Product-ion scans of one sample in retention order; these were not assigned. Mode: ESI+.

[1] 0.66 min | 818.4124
#MZ | relative abundance
119.0852 | 78
281.1380 | 51
387.1827 | 319
404.2086 | 115
415.2105 | 999
432.2364 | 608
633.5781 | 49
818.4128 | 441

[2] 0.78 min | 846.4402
#MZ | relative abundance
119.0854 | 98
135.0800 | 31
281.1379 | 84
415.2100 | 999
432.2372 | 311
846.4405 | 157

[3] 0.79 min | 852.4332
#MZ | relative abundance
437.1921 | 999
438.1967 | 961

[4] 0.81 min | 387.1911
#MZ | relative abundance
175.0144 | 290
231.0781 | 47
275.0674 | 81
313.1187 | 57
314.1224 | 196
331.1302 | 802
370.1833 | 359
387.1935 | 999

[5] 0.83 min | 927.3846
#MZ | relative abundance
453.1578 | 209
513.1770 | 999
867.3608 | 638
927.3779 | 910

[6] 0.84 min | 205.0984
#MZ | relative abundance
121.0263 | 106
145.0115 | 65
146.0867 | 37
149.0232 | 999
163.0270 | 40

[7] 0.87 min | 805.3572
#MZ | relative abundance
391.1708 | 118
437.1927 | 999
805.3674 | 454

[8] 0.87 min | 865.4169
#MZ | relative abundance
437.1948 | 285
450.2078 | 30
451.1550 | 275
451.2068 | 999
453.1684 | 462
865.4067 | 643

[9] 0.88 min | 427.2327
#MZ | relative abundance
59.0623 | 191
89.0587 | 7
119.0852 | 34
133.0887 | 12
143.1064 | 8
215.2066 | 9
409.2359 | 7
410.2530 | 13
410.3165 | 30
427.2322 | 999

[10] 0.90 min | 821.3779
#MZ | relative abundance
407.1817 | 776
437.1925 | 999
453.1641 | 335
821.3849 | 605

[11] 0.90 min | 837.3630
#MZ | relative abundance
421.2116 | 39
422.2201 | 63
423.1552 | 689
423.2108 | 45
437.1934 | 67
438.1949 | 43
439.1969 | 34
453.1675 | 999
495.2121 | 36
837.3672 | 350

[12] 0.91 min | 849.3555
#MZ | relative abundance
416.2131 | 38
417.2151 | 41
435.1588 | 999
437.1927 | 249
453.1673 | 168

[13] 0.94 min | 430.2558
#MZ | relative abundance
88.1126 | 204
115.0747 | 48
119.0869 | 46
133.0642 | 657
251.1274 | 629
263.1272 | 68
279.1230 | 147
385.2021 | 124
413.1932 | 244
430.2561 | 999

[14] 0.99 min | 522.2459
#MZ | relative abundance
105.0695 | 150
119.0485 | 48
265.1040 | 85
337.0219 | 62
385.1674 | 147
393.0854 | 276
437.1874 | 38
449.1487 | 795
505.2226 | 999
522.2505 | 824

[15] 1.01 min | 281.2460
#MZ | relative abundance
133.0648 | 228
135.0816 | 121
149.0234 | 537
150.0255 | 712
151.0276 | 999
205.0851 | 40
206.0904 | 67
207.0924 | 213
245.2265 | 88
263.2348 | 65

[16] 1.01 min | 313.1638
#MZ | relative abundance
91.0551 | 761
149.0233 | 999
205.0858 | 314
239.0683 | 39

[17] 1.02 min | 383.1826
#MZ | relative abundance
71.0613 | 50
119.0865 | 73
133.0604 | 151
157.1029 | 44
239.1423 | 54
249.1138 | 73
301.1415 | 999
322.9133 | 59
366.2870 | 121
383.1785 | 144

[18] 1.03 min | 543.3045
#MZ | relative abundance
129.1016 | 416
156.1393 | 127
230.2465 | 988
231.2504 | 999
456.2850 | 698
507.2053 | 230
526.1765 | 328
526.1990 | 243
526.3733 | 125
526.3995 | 219

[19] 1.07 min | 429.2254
#MZ | relative abundance
59.0639 | 531
88.1153 | 207
119.0841 | 999
133.1004 | 694
268.2703 | 880
313.1172 | 284
369.1870 | 270
383.3242 | 656
383.3459 | 311
411.2444 | 325

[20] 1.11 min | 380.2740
#MZ | relative abundance
60.0826 | 40
102.1275 | 999
205.0865 | 56
251.0481 | 33
289.0965 | 41
321.2270 | 43
344.2158 | 32
345.2430 | 32
363.3082 | 103
380.2725 | 169

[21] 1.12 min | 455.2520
#MZ | relative abundance
59.0627 | 353
453.7268 | 13
455.2520 | 999

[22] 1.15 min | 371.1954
#MZ | relative abundance
59.0631 | 310
119.0839 | 36
129.0574 | 39
147.0672 | 32
157.1027 | 56
159.0202 | 79
185.1355 | 57
203.1410 | 41
353.2578 | 37
371.1996 | 999

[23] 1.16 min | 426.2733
#MZ | relative abundance
88.1119 | 240
119.0845 | 123
133.0621 | 84
259.1306 | 66
285.2433 | 161
325.1057 | 67
366.1714 | 71
408.2412 | 62
409.1983 | 140
426.2724 | 999

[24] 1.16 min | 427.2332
#MZ | relative abundance
59.0616 | 999
88.1098 | 298
119.0832 | 506
120.0938 | 201
133.0620 | 327
260.1319 | 444
262.9783 | 335
286.2451 | 427
344.9911 | 213
410.2000 | 349

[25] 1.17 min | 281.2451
#MZ | relative abundance
121.0290 | 62
122.0340 | 44
135.0788 | 49
149.0229 | 553
150.0260 | 752
151.0274 | 999
205.0896 | 35
206.0874 | 65
207.0910 | 152
263.2390 | 74

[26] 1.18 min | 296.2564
#MZ | relative abundance
121.0289 | 31
149.0230 | 999
205.0854 | 158
279.1575 | 243
296.2568 | 104

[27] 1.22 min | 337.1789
#MZ | relative abundance
59.0628 | 999
133.0645 | 106
159.1167 | 49
187.1089 | 55
279.0902 | 52

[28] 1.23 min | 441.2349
#MZ | relative abundance
59.0626 | 199
119.0854 | 172
290.1532 | 64
340.2137 | 62
359.1997 | 63
383.3049 | 119
406.3260 | 67
424.3081 | 69
424.3338 | 116
441.2347 | 999

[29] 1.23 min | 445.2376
#MZ | relative abundance
59.0628 | 141
119.0855 | 42
300.1716 | 26
316.1787 | 42
384.9478 | 47
399.2651 | 48
400.2544 | 256
428.2235 | 102
428.3069 | 114
445.2323 | 999

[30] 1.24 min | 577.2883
#MZ | relative abundance
59.0629 | 48
280.1748 | 10
281.1584 | 10
419.1753 | 37
480.2037 | 13
495.1894 | 13
497.4262 | 25
517.2189 | 13
560.3838 | 18
577.2904 | 999

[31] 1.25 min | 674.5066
#MZ | relative abundance
89.0607 | 13
133.0903 | 13
177.1116 | 19
221.1391 | 17
274.2792 | 19
503.3068 | 119
614.1762 | 80
616.1830 | 103
657.4844 | 53
674.5035 | 999

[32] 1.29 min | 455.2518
#MZ | relative abundance
59.0619 | 294
119.0855 | 124
133.0642 | 37
177.1327 | 17
228.2354 | 19
263.1210 | 16
284.1792 | 23
395.1601 | 34
397.2039 | 21
455.2518 | 999

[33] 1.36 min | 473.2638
#MZ | relative abundance
59.0626 | 208
119.0846 | 10
432.1757 | 11
456.2427 | 31
471.7586 | 14
473.2633 | 999

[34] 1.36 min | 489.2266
#MZ | relative abundance
59.0623 | 260
119.0849 | 61
133.0627 | 73
232.1015 | 35
249.1126 | 85
250.1133 | 93
375.1088 | 32
416.2141 | 105
472.2827 | 177
489.2299 | 999

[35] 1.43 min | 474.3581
#MZ | relative abundance
59.0627 | 259
119.0860 | 47
133.0676 | 23
397.2138 | 29
415.2108 | 62
433.1181 | 68
457.2597 | 37
457.3465 | 25
472.8424 | 19
474.3558 | 999

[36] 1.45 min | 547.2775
#MZ | relative abundance
59.0628 | 81
119.0845 | 86
184.0707 | 126
185.0758 | 40
292.2370 | 38
383.1447 | 39
403.2260 | 49
530.2585 | 39
530.3801 | 285
547.2780 | 999

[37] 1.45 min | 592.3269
#MZ | relative abundance
119.0842 | 83
133.0650 | 24
279.1216 | 43
413.1946 | 79
532.3380 | 25
533.2677 | 92
547.2630 | 151
575.3543 | 17
575.3953 | 64
592.3280 | 999

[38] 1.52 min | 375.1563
#MZ | relative abundance
97.0777 | 44
141.0703 | 45
142.0763 | 188
157.0996 | 313
173.0556 | 302
225.0878 | 160
256.9641 | 49
329.1552 | 49
358.2907 | 73
375.1598 | 999

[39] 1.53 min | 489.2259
#MZ | relative abundance
59.0650 | 39
105.0686 | 188
119.0838 | 71
249.1075 | 40
369.1697 | 102
383.1511 | 44
416.2144 | 95
429.1386 | 41
472.2805 | 150
489.2288 | 999

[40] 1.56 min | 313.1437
#MZ | relative abundance
91.0549 | 662
149.0225 | 999
205.0833 | 368
243.1447 | 45
295.2480 | 60
313.1457 | 442

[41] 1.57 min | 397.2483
#MZ | relative abundance
59.0622 | 361
119.0291 | 34
119.0846 | 79
133.0625 | 175
135.0816 | 49
207.1047 | 56
271.1506 | 49
296.1817 | 57
379.3316 | 127
397.2481 | 999

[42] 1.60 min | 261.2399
#MZ | relative abundance
98.9751 | 999
139.9988 | 446
141.0060 | 271
141.0352 | 142
158.9981 | 121
159.0332 | 253
160.0016 | 152
160.0351 | 197
201.0568 | 238
261.2360 | 116

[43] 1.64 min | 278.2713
#MZ | relative abundance
98.9771 | 85
107.0719 | 66
121.0282 | 35
149.0221 | 999
158.0101 | 160
205.0860 | 155
261.2392 | 150
278.2687 | 34

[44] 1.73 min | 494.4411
#MZ | relative abundance
88.1115 | 147
183.0398 | 192
184.0719 | 119
229.0016 | 481
339.2928 | 123
435.1682 | 894
453.1715 | 137
476.2305 | 108
477.2148 | 999
494.4405 | 685

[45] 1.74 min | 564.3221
#MZ | relative abundance
88.1134 | 223
119.0839 | 53
279.1186 | 47
413.1971 | 116
435.1637 | 64
443.1909 | 31
477.2212 | 43
506.2573 | 33
547.2697 | 196
564.3193 | 999

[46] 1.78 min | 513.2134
#MZ | relative abundance
133.0859 | 42
250.9826 | 100
327.2026 | 86
328.2069 | 103
457.1505 | 999
496.3937 | 135
513.2141 | 615

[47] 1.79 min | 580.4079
#MZ | relative abundance
184.0738 | 117
301.1409 | 141
302.1440 | 148
504.3472 | 66
520.2540 | 33
522.3572 | 999
550.1531 | 32
580.4109 | 126

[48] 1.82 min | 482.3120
#MZ | relative abundance
235.1478 | 64
331.1432 | 35
339.2868 | 140
340.2924 | 113
341.2859 | 937
464.2984 | 91
465.2199 | 41
482.3100 | 999

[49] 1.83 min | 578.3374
#MZ | relative abundance
88.1121 | 131
119.0851 | 24
300.2854 | 24
321.2116 | 27
435.1638 | 67
457.2012 | 718
475.2040 | 25
517.1544 | 36
518.2559 | 730
578.3351 | 999

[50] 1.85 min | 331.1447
#MZ | relative abundance
98.9826 | 49
149.0285 | 50
205.1026 | 64
220.1236 | 592
223.1463 | 59
235.1458 | 999
252.9984 | 30
313.1358 | 121
314.1408 | 32
331.1462 | 165

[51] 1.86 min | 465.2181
#MZ | relative abundance
119.0841 | 94
220.1225 | 272
223.1497 | 105
225.0627 | 67
235.1479 | 999
237.1638 | 256
281.1073 | 128
313.1378 | 123
331.1454 | 551
465.2128 | 379

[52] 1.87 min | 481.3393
#MZ | relative abundance
309.2984 | 55
339.2875 | 139
340.2916 | 999
420.2558 | 49
463.2988 | 338

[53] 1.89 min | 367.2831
#MZ | relative abundance
88.1123 | 277
89.1161 | 120
93.0694 | 9
109.1013 | 11
135.1210 | 14
280.1040 | 21
322.3036 | 17
322.3136 | 22
349.3033 | 12
367.2807 | 999

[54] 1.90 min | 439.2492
#MZ | relative abundance
107.0852 | 30
119.0879 | 32
133.0623 | 40
135.0796 | 85
199.1107 | 33
207.1009 | 88
263.1266 | 65
319.1946 | 570
379.2149 | 127
439.2450 | 999

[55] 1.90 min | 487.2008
#MZ | relative abundance
219.0539 | 111
353.1208 | 49
353.1466 | 8
426.2496 | 9
426.2837 | 9
443.2714 | 13
444.2792 | 7
470.2458 | 14
470.2794 | 9
487.1973 | 999

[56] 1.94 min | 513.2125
#MZ | relative abundance
457.1518 | 999
513.2140 | 455

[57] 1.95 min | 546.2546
#MZ | relative abundance
161.9630 | 16
179.9791 | 25
321.2096 | 23
403.2420 | 14
457.1999 | 111
486.2656 | 30
487.2715 | 60
503.2165 | 111
518.2580 | 63
546.2585 | 999

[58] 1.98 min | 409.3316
#MZ | relative abundance
151.0743 | 134
163.0742 | 65
165.0914 | 154
177.0891 | 89
191.1053 | 87
279.1905 | 82
307.2221 | 79
335.2616 | 87
391.3271 | 73
409.3325 | 999

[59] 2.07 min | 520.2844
#MZ | relative abundance
313.1190 | 180
369.1813 | 32
447.1915 | 358
503.2538 | 999
520.2829 | 208

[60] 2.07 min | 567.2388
#MZ | relative abundance
59.0632 | 114
289.1031 | 7
465.1849 | 15
466.1744 | 9
482.2638 | 15
507.3600 | 8
526.2109 | 10
526.2399 | 42
550.3429 | 13
567.2359 | 999

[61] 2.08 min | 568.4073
#MZ | relative abundance
184.0724 | 104
492.3432 | 56
510.3543 | 999
568.4020 | 227

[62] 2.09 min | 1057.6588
#MZ | relative abundance
489.2413 | 17
532.2690 | 8
532.3333 | 9
548.3074 | 180
549.2844 | 6
554.2587 | 7
569.2271 | 180
1057.6578 | 999

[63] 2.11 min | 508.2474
#MZ | relative abundance
322.0336 | 80
323.0323 | 83
367.2834 | 700
377.0882 | 87
378.0920 | 231
379.0951 | 387
434.1571 | 69
435.1592 | 268
447.2183 | 67
491.2161 | 999

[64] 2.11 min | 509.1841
#MZ | relative abundance
223.0503 | 91
367.2848 | 31
368.2847 | 205
379.0995 | 53
380.0974 | 48
397.0659 | 31
436.1654 | 43
453.1222 | 244
492.2232 | 109
509.1827 | 999

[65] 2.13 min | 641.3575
#MZ | relative abundance
111.0906 | 658
153.1349 | 37
531.2604 | 34
641.3569 | 999

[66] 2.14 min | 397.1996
#MZ | relative abundance
119.0849 | 553
133.0628 | 33
135.0790 | 52
207.0989 | 32
263.1275 | 167
270.2284 | 44
288.2396 | 56
362.2707 | 36
380.2921 | 117
397.2010 | 999

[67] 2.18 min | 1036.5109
#MZ | relative abundance
119.0853 | 31
397.1999 | 55
506.3600 | 40
531.2726 | 999
548.2992 | 513
1036.5084 | 514

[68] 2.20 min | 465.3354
#MZ | relative abundance
292.2983 | 146
293.3028 | 999
310.3092 | 113
311.3136 | 679
391.2802 | 162
447.3060 | 745
463.8322 | 32

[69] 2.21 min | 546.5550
#MZ | relative abundance
59.0618 | 75
104.1091 | 41
146.9817 | 209
341.3063 | 324
443.2457 | 106
486.2777 | 73
487.2786 | 999
529.2779 | 54
529.3688 | 95
544.6406 | 42

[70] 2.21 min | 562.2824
#MZ | relative abundance
74.0970 | 31
119.0831 | 32
161.9605 | 35
441.2079 | 784
459.2260 | 38
501.1607 | 76
502.2581 | 999
503.2382 | 44
503.2620 | 35
531.2708 | 91

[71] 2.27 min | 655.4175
#MZ | relative abundance
125.1064 | 47
301.1425 | 60
301.2118 | 122
377.2681 | 62
535.4532 | 53
553.4731 | 17
595.5084 | 20
637.3081 | 34
638.3148 | 31
655.4125 | 999

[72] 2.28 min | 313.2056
#MZ | relative abundance
91.0553 | 196
149.0229 | 320
205.0849 | 82
295.1909 | 999
313.2097 | 93

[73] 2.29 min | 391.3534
#MZ | relative abundance
57.0737 | 31
59.0624 | 147
71.0867 | 31
149.0223 | 999
167.0326 | 129
261.1458 | 41
279.1584 | 104
391.3526 | 346

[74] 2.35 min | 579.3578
#MZ | relative abundance
301.1412 | 999
301.2119 | 103
579.3565 | 138

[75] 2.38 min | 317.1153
#MZ | relative abundance
98.9765 | 15
133.0644 | 36
196.9672 | 25
256.9636 | 117
258.1370 | 16
274.9715 | 13
282.2071 | 17
299.2753 | 18
300.2650 | 18
317.1153 | 999

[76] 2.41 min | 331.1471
#MZ | relative abundance
149.0219 | 55
205.0984 | 95
220.1239 | 719
223.1489 | 55
225.0682 | 58
235.1472 | 752
236.1201 | 74
251.1399 | 64
314.1513 | 102
331.1455 | 999

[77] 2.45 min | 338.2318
#MZ | relative abundance
59.0618 | 999
59.9010 | 47
60.0670 | 190
60.0829 | 417
101.0558 | 70
197.0611 | 37
279.0846 | 95
279.1329 | 58
280.0899 | 44
296.1931 | 45

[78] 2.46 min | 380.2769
#MZ | relative abundance
102.1276 | 999
149.0218 | 61
195.1208 | 45
279.0937 | 41
279.1600 | 39
321.2099 | 438
339.1846 | 56
363.3051 | 53
380.2731 | 628

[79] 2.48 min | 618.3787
#MZ | relative abundance
88.1123 | 174
400.1919 | 25
455.3442 | 25
477.3466 | 15
500.1503 | 15
531.2714 | 18
557.1936 | 40
559.1559 | 40
583.4303 | 12
618.3769 | 999

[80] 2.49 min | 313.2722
#MZ | relative abundance
65.0390 | 37
91.0548 | 823
149.0227 | 999
205.0833 | 304
235.1454 | 65
313.2693 | 77

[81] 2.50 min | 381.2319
#MZ | relative abundance
102.1275 | 39
321.2073 | 999
322.2205 | 31
381.2362 | 131

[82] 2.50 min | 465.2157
#MZ | relative abundance
197.0725 | 125
220.1258 | 421
223.1503 | 244
235.1466 | 999
237.1632 | 335
313.1353 | 174
331.1482 | 972
361.2051 | 221
405.2242 | 119
447.2889 | 104

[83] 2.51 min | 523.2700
#MZ | relative abundance
59.0634 | 121
184.0715 | 78
220.1165 | 34
235.1527 | 51
403.2027 | 118
403.2168 | 301
459.2216 | 44
463.1634 | 49
463.2156 | 44
523.2719 | 999

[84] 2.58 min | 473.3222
#MZ | relative abundance
59.0616 | 68
85.0279 | 8
295.1887 | 9
301.1306 | 7
315.2281 | 14
413.2569 | 7
413.3401 | 5
473.3229 | 999

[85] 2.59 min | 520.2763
#MZ | relative abundance
147.0187 | 75
321.0246 | 246
377.0908 | 911
433.1552 | 387
447.1636 | 33
447.1920 | 33
459.2099 | 133
477.2315 | 85
503.2353 | 999
503.3130 | 75

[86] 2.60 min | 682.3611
#MZ | relative abundance
525.1732 | 21
581.2399 | 108
637.3048 | 227
682.3616 | 999

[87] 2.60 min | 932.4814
#MZ | relative abundance
581.2383 | 126
637.3042 | 999
654.3297 | 476
932.4789 | 129

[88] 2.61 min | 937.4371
#MZ | relative abundance
301.1401 | 334
659.2860 | 845
937.4390 | 999

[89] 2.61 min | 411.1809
#MZ | relative abundance
133.0647 | 432
196.1277 | 106
197.1307 | 213
243.1024 | 95
309.2086 | 125
310.2146 | 565
328.2177 | 137
370.2455 | 175
394.3558 | 231
411.1780 | 999

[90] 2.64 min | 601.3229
#MZ | relative abundance
71.0617 | 202
89.0587 | 8
178.1190 | 11
184.0638 | 11
221.1794 | 16
348.1875 | 15
415.2477 | 33
592.9126 | 20
601.3270 | 999

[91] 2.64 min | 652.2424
#MZ | relative abundance
184.0697 | 349
185.0764 | 117
281.1033 | 61
579.2123 | 131
579.2402 | 175
581.2444 | 66
592.2477 | 88
635.2932 | 999
635.4487 | 91
645.3212 | 196

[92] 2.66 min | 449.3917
#MZ | relative abundance
59.0626 | 252
95.0874 | 11
251.0389 | 12
368.3325 | 51
385.3543 | 15
449.3976 | 999

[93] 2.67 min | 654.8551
#MZ | relative abundance
337.0235 | 60
393.0863 | 60
469.1183 | 37
525.1796 | 182
526.1837 | 44
581.2425 | 635
582.2466 | 194
637.3054 | 999
638.3101 | 707

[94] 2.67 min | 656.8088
#MZ | relative abundance
527.1855 | 94
581.2437 | 175
582.2482 | 86
583.2494 | 363
637.3044 | 538
638.3124 | 51
639.3112 | 999
640.3125 | 131
654.3345 | 85
656.8079 | 218

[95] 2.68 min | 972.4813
#MZ | relative abundance
581.2435 | 128
637.3054 | 999
638.3085 | 100
654.3317 | 387
655.3365 | 32
972.4821 | 368

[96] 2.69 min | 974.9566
#MZ | relative abundance
581.2430 | 100
637.3058 | 933
638.3121 | 109
639.3100 | 50
654.3307 | 230
655.3349 | 32
659.2874 | 672
660.2931 | 51
966.4472 | 44
974.9603 | 999

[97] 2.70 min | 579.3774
#MZ | relative abundance
59.0613 | 38
119.0839 | 31
301.1397 | 999
534.2871 | 55
579.3784 | 555

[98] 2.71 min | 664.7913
#MZ | relative abundance
184.0742 | 249
531.2643 | 68
549.4788 | 244
581.2493 | 267
637.3044 | 999
654.3282 | 406
654.3577 | 140
659.2737 | 103
659.3103 | 90
664.7900 | 105

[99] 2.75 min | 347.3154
#MZ | relative abundance
89.0589 | 185
98.9846 | 149
151.0961 | 999
174.1261 | 117
254.0014 | 245
298.2380 | 244
303.0078 | 190
306.2749 | 170
330.0068 | 334
330.2649 | 154

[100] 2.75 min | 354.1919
#MZ | relative abundance
59.9923 | 16
88.0229 | 70
103.0751 | 14
116.0528 | 260
175.1369 | 13
309.2980 | 62
313.1987 | 12
336.3098 | 41
337.3302 | 12
354.1912 | 999

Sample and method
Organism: Mus musculus
Time: 24 weeks of age
Strain: C57BL/6
Treatment: high-fat diet
Material: sciatic nerve
Study: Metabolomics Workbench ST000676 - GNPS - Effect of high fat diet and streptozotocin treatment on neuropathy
